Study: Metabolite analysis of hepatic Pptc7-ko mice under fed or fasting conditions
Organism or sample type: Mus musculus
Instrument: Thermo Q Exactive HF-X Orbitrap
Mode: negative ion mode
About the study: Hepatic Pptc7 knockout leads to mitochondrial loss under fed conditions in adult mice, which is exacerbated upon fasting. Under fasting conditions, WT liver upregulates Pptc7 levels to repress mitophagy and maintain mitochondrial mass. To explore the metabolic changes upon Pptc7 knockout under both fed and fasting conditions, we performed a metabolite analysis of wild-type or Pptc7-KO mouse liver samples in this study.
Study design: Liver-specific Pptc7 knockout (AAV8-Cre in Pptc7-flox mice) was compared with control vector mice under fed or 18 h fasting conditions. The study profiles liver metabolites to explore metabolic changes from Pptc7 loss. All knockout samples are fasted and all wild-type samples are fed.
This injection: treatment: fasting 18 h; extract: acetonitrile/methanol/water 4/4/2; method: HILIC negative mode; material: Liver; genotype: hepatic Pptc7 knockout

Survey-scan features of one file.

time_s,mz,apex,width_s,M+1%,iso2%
124,507.2727,8.5e5,10,37,-
124,509.2889,6.6e5,8,-,-
124,445.1900,5.7e5,9,-,-
125,199.0581,1.1e6,14,-,-
125,119.0589,6.1e5,15,-,-
125,261.1342,5.9e5,7,-,-
126,129.0547,3.6e6,18,-,-
126,202.0326,9.4e5,19,-,-
127,291.0207,1.2e6,16,-,-
128,407.2805,3.1e6,13,25,-
128,150.0010,6.0e5,13,-,-
128,94.9796,4.9e6,45,-,-
128,503.2680,1.6e6,13,-,-
128,501.2525,1.2e6,8,27,-
128,384.1522,1.1e6,16,-,-
128,213.0430,9.9e5,15,-,-
128,579.2297,8.8e5,7,36,-
128,487.2675,7.7e5,5,-,-
129,128.0165,1.8e6,17,-,-
129,256.1915,1.0e6,12,-,-
129,71.0491,7.1e5,17,-,-
129,126.9041,5.9e5,61,-,-
130,226.1443,1.1e6,13,-,-
130,134.8936,9.0e5,8,-,-
130,286.0414,7.8e5,97,-,-
131,228.1601,1.1e6,12,-,-
131,114.9330,7.8e5,26,-,-
132,528.2634,3.6e6,22,-,-
132,393.2645,1.1e6,7,-,-
132,359.1862,8.8e5,9,-,-
132,154.8756,6.8e5,19,-,-
132,857.5175,6.3e5,25,-,-
132,117.1383,5.5e5,5,-,-
132,599.3201,3.6e6,25,32,-
132,379.2124,2.8e6,17,-,-
132,117.9276,2.0e6,23,-,-
132,170.0814,7.4e5,10,-,-
132,210.9311,6.9e5,12,-,-
132,391.2487,6.6e5,8,-,-
132,194.9051,5.8e5,12,-,-
132,429.1976,5.5e5,10,-,-
133,233.1524,7.9e5,17,-,-
133,130.9563,8.1e5,22,-,-
133,157.0860,8.0e5,18,-,-
133,118.9259,5.6e5,13,-,-
134,142.9976,4.2e6,43,6,-
134,274.8798,1.8e6,12,-,-
134,200.1285,1.8e6,6,-,-
134,365.2329,1.5e6,37,23,-
134,130.0863,1.2e6,21,-,-
134,313.8975,1.1e6,16,-,-
134,328.9636,8.2e5,10,-,-
134,573.8047,7.5e5,20,-,-
134,281.0888,6.6e5,11,-,-
134,723.4786,6.3e5,9,89,-
134,117.0183,5.8e5,13,-,-
134,84.9501,3.7e6,28,-,-
134,530.2794,2.9e6,25,27,-
134,206.0816,2.7e6,10,12,-
134,379.2505,1.9e6,8,-,-
134,275.9301,1.6e6,9,-,-
134,199.1697,1.6e6,16,-,-
134,101.0597,1.5e6,9,-,-
134,529.2671,1.1e6,21,-,-
134,412.8244,1.1e6,8,34,-
134,329.1901,9.3e5,27,-,-
134,242.1393,8.6e5,10,-,-
134,227.2012,8.0e5,12,-,-
134,508.8126,6.9e5,12,-,-
134,222.0260,6.7e5,11,-,-
134,171.1382,6.6e5,8,-,-
134,137.0347,6.2e5,18,-,-
134,104.0165,6.2e5,11,-,-
134,196.9017,6.2e5,16,-,-
134,253.1441,6.1e5,8,-,-
135,482.0105,3.4e6,6,23,9
135,131.0340,3.2e6,7,-,-
135,430.8350,2.3e6,10,37,29
135,281.2483,2.0e6,44,-,-
135,158.0813,1.9e6,23,-,-
135,145.0133,1.7e6,23,-,-
135,115.0390,1.3e6,5,-,-
135,186.1127,1.1e6,6,-,-
135,470.8276,1.1e6,15,32,-
135,157.1224,9.9e5,8,-,-
135,139.0061,8.1e5,6,-,-
135,145.0860,8.0e5,8,-,-
135,129.0911,7.6e5,9,-,-
135,201.1126,7.5e5,8,-,-
135,208.0722,7.5e5,22,-,-
135,214.9135,7.3e5,13,-,-
135,250.9862,7.2e5,7,-,-
135,188.9854,6.8e5,14,-,-
135,177.0216,6.7e5,6,-,-
135,115.0754,6.6e5,9,-,-
135,227.0225,5.8e5,7,-,-
135,253.2170,5.5e5,26,-,-
135,129.0183,4.0e6,28,-,-
135,293.9449,3.4e6,10,10,-
135,714.5080,3.0e6,40,-,-
